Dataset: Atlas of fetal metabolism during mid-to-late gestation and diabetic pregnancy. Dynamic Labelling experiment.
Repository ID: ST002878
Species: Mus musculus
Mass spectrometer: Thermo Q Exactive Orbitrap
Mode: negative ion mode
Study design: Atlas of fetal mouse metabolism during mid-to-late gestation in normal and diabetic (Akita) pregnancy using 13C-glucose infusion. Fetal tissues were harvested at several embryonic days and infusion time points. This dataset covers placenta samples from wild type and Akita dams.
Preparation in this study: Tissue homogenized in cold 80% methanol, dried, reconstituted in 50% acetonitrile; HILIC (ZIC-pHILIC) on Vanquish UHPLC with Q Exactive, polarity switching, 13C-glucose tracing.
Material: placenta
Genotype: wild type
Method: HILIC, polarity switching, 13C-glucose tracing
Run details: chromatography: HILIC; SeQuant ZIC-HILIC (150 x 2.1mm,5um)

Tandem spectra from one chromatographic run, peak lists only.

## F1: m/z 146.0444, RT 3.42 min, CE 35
59.012 : 0.29
72.880 : 0.31
81.044 : 0.34
102.055 : 1.00
102.128 : 0.27
119.055 : 0.32
146.044 : 0.94

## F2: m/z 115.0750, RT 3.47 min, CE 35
71.012 : 0.22
71.049 : 0.22
115.075 : 1.00

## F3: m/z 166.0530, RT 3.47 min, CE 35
79.956 : 0.47
80.964 : 0.05
102.055 : 0.03
106.979 : 0.08
124.006 : 0.03
166.053 : 1.00

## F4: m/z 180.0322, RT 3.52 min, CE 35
54.949 : 0.23
71.957 : 0.26
96.959 : 0.28
119.049 : 0.43
135.044 : 1.00
163.039 : 0.99

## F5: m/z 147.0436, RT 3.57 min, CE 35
59.012 : 1.00
85.028 : 0.86
87.007 : 0.62
101.060 : 0.70
105.029 : 0.64

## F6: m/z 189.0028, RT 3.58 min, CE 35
59.012 : 0.41
71.012 : 0.27
72.992 : 0.10
74.023 : 0.09
89.023 : 1.00
99.055 : 0.05
117.018 : 0.13
143.045 : 0.15
155.045 : 0.14

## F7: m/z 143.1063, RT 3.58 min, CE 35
73.889 : 0.03
74.023 : 0.17
76.873 : 0.03
85.932 : 0.03
99.044 : 0.12
99.055 : 0.05
99.080 : 0.04
100.924 : 0.03
115.039 : 0.05
143.106 : 1.00

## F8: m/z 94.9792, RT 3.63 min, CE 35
76.969 : 1.00
94.979 : 0.66

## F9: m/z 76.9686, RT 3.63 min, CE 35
59.966 : 0.01
76.969 : 1.00

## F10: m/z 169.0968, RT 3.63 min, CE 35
81.952 : 0.06
125.096 : 0.11
169.097 : 1.00

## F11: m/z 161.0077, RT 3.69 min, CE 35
59.012 : 0.30
71.012 : 0.55
89.023 : 1.00
93.130 : 0.25
107.101 : 0.20
143.034 : 0.26

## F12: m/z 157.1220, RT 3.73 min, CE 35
73.028 : 0.06
113.059 : 0.10
130.039 : 0.07
134.971 : 0.03
157.122 : 1.00

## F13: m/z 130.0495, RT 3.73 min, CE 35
58.028 : 0.09
88.039 : 1.00
130.050 : 0.12

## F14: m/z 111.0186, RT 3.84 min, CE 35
53.013 : 0.01
80.021 : 0.01
83.012 : 0.02
111.019 : 1.00

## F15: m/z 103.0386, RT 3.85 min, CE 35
59.012 : 1.00
73.028 : 0.14
103.039 : 0.27

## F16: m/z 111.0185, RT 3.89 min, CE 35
55.170 : 0.07
59.756 : 0.08
68.994 : 1.00
85.028 : 0.09
88.825 : 0.08

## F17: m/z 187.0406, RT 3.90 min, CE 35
71.012 : 0.03
115.019 : 0.49
187.041 : 1.00

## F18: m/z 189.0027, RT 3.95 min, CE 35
57.033 : 0.15
71.012 : 0.11
82.997 : 0.10
85.028 : 1.00
111.007 : 0.14
120.106 : 0.14
128.075 : 0.12
129.018 : 0.34
132.860 : 0.12
163.059 : 0.10

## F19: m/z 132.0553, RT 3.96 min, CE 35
65.013 : 0.06
68.986 : 0.06
69.926 : 0.06
83.908 : 0.08
100.861 : 0.06
106.040 : 0.10
115.019 : 0.27
115.919 : 1.00

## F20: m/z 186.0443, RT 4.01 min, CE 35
71.012 : 0.02
114.023 : 0.48
186.044 : 1.00

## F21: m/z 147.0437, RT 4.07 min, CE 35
57.048 : 0.56
75.007 : 0.67
79.956 : 0.88
121.028 : 1.00
130.979 : 0.78
141.124 : 0.62

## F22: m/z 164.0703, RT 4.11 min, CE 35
72.008 : 0.32
147.044 : 1.00
164.070 : 0.52

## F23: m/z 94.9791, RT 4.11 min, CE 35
76.969 : 1.00
94.979 : 0.63

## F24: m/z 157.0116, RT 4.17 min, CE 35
88.039 : 0.62
89.125 : 0.29
97.028 : 0.72
101.023 : 0.39
113.059 : 0.34
115.075 : 0.40
115.086 : 1.00
118.039 : 0.32
138.916 : 0.26

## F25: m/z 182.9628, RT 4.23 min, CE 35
57.033 : 0.10
59.995 : 0.09
80.058 : 0.09
93.045 : 0.12
112.960 : 1.00
112.984 : 0.19
177.839 : 0.11

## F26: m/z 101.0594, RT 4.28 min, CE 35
59.012 : 0.05
73.028 : 1.00

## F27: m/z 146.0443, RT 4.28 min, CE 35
58.029 : 0.14
74.023 : 0.32
75.089 : 0.08
84.044 : 0.26
98.023 : 0.10
102.055 : 1.00
118.065 : 0.12
140.031 : 0.09
144.044 : 0.52
146.044 : 0.90

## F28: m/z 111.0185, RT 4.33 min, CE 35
65.997 : 0.03
73.005 : 0.03
83.013 : 0.11
102.136 : 0.03
104.027 : 0.03
109.041 : 0.03
111.019 : 1.00

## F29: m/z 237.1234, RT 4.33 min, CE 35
74.023 : 0.03
85.039 : 0.03
107.049 : 0.04
131.044 : 0.01
138.083 : 0.01
157.011 : 0.04
166.054 : 0.02
191.118 : 0.02
193.133 : 0.15
237.124 : 1.00

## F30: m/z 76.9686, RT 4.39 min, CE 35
59.966 : 0.01
76.969 : 1.00

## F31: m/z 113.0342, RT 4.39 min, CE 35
55.916 : 0.07
57.033 : 0.12
68.994 : 1.00
69.033 : 0.09
71.012 : 0.14
85.028 : 0.67
113.034 : 0.24

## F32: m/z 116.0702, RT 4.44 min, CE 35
59.984 : 0.23
71.012 : 0.02
72.044 : 0.04
74.023 : 0.28
86.023 : 0.06
88.039 : 0.02
98.023 : 0.01
99.925 : 0.01
116.070 : 1.00

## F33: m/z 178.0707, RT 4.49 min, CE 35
60.992 : 1.00
79.956 : 0.22
79.991 : 0.04
116.070 : 0.08
117.885 : 0.04
126.040 : 0.04
129.870 : 0.05

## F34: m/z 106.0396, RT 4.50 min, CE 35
64.018 : 0.08
65.013 : 0.14
100.096 : 0.02
106.040 : 1.00

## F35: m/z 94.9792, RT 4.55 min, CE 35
76.969 : 1.00
94.979 : 0.58

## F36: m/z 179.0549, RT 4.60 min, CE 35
60.992 : 1.00
71.523 : 0.28
89.920 : 0.32
108.397 : 0.32
156.657 : 0.31
179.056 : 0.61

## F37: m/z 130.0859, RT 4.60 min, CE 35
130.038 : 0.01
130.086 : 1.00

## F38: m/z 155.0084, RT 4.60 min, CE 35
111.019 : 1.00

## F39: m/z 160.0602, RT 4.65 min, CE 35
60.992 : 0.10
128.034 : 1.00

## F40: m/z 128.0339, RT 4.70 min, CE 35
55.035 : 0.01
58.034 : 0.01
60.998 : 0.01
82.028 : 0.03
101.905 : 0.01
128.034 : 1.00

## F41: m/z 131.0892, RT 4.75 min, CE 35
85.028 : 0.01
87.044 : 0.04
131.089 : 1.00

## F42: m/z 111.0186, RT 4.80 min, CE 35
62.059 : 0.02
67.017 : 0.03
67.029 : 0.04
83.012 : 0.08
111.019 : 1.00

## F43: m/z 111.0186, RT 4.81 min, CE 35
68.994 : 1.00
69.033 : 0.11
76.969 : 0.09
85.028 : 0.26
89.022 : 0.09
94.979 : 0.09

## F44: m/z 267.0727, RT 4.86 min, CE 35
135.030 : 1.00
267.073 : 0.19

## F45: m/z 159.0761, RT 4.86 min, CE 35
87.055 : 0.16
88.039 : 0.87
97.064 : 0.12
98.060 : 0.09
115.075 : 0.42
115.086 : 0.74
125.085 : 0.08
159.076 : 1.00

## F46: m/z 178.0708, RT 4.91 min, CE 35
60.992 : 1.00
79.956 : 0.07
100.039 : 0.06
116.070 : 0.10
118.050 : 0.32

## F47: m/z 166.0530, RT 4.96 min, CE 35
79.956 : 0.36
80.964 : 0.03
166.053 : 1.00

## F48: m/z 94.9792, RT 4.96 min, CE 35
76.969 : 1.00
94.979 : 0.56

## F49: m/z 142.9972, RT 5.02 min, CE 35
56.994 : 0.25
74.023 : 0.48
83.049 : 0.22
87.007 : 0.18
88.039 : 0.44
101.059 : 0.53
101.071 : 1.00
102.055 : 0.25
118.040 : 0.45
127.050 : 0.20

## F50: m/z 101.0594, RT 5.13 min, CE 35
59.012 : 0.96
59.024 : 1.00
66.912 : 0.30
73.028 : 0.46

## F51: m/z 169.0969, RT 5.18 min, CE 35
65.072 : 0.03
71.012 : 0.06
82.028 : 0.03
125.096 : 0.07
169.097 : 1.00

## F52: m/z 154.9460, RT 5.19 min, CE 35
72.992 : 0.02
93.044 : 0.02
95.049 : 0.01
98.985 : 0.01
109.039 : 0.10
111.008 : 0.01
115.945 : 0.01
137.034 : 0.05
154.946 : 1.00

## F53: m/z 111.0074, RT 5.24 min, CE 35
68.994 : 1.00
72.992 : 0.08
85.028 : 0.16
94.979 : 0.11

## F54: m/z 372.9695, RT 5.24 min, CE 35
57.033 : 0.10
67.017 : 0.06
83.012 : 0.06
85.028 : 0.22
111.007 : 0.13
129.018 : 0.86
180.942 : 0.08
198.953 : 1.00
216.964 : 0.40
266.979 : 0.14

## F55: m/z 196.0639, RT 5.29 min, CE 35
60.059 : 0.09
79.956 : 0.21
124.006 : 0.16
129.868 : 0.09
152.037 : 0.12
153.143 : 0.09
166.017 : 0.15
196.064 : 1.00

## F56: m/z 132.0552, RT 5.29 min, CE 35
59.012 : 0.10
61.914 : 0.10
68.994 : 0.16
91.029 : 0.15
115.919 : 1.00

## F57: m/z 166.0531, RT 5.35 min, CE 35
79.956 : 0.36
80.964 : 0.03
166.053 : 1.00

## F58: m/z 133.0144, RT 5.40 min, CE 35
50.019 : 0.09
65.013 : 0.09
66.008 : 0.54
72.100 : 0.08
90.008 : 0.13
115.919 : 1.00
133.014 : 0.53

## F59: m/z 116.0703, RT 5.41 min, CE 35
115.919 : 0.01
116.070 : 1.00

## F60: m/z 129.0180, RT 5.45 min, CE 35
57.033 : 0.43
58.992 : 0.26
67.018 : 1.00
68.994 : 0.23
71.012 : 0.06
83.012 : 0.04
85.028 : 0.22
129.018 : 0.11
